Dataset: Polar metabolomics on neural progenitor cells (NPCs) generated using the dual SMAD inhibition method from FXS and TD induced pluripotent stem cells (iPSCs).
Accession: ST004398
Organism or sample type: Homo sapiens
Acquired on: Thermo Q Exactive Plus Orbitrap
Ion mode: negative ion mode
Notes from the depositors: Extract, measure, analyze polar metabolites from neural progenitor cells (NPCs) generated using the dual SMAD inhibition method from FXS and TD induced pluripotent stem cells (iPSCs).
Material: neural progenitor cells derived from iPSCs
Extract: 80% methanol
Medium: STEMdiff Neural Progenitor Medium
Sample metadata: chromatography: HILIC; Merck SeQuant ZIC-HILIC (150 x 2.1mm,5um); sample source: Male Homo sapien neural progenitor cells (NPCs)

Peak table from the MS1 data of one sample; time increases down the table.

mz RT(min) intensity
254.104 7.73 2.4e5
294.111 7.73 2.4e5
285.110 7.73 2.3e5
233.067 7.73 2.3e5
248.079 7.73 2.3e5
280.096 7.73 2.2e5
238.073 7.73 2.2e5
234.921 7.73 2.2e5
112.998 7.73 2.0e5
265.084 7.73 1.9e5
298.106 7.73 1.9e5
286.106 7.73 1.9e5
224.057 7.73 1.7e5
261.110 7.73 1.7e5
289.105 7.73 1.5e5
378.098 7.74 1.1e6
306.077 7.74 1.1e6
382.075 7.74 2.9e5
377.085 7.74 2.2e5
364.118 7.74 2.0e5
293.081 7.74 1.7e5
172.957 7.76 1.2e6
88.003 7.76 1.1e6
102.018 7.76 1.0e6
85.028 7.76 9.2e5
105.018 7.76 8.3e5
360.011 7.76 6.9e5
241.029 7.76 6.5e5
239.077 7.76 6.4e5
205.052 7.76 5.9e5
150.885 7.76 5.7e5
268.801 7.76 5.5e5
244.023 7.76 5.3e5
72.008 7.76 4.7e5
471.079 7.76 4.3e5
211.931 7.76 4.1e5
270.798 7.76 4.0e5
438.984 7.76 3.1e5
507.056 7.76 3.0e5
266.804 7.76 2.8e5
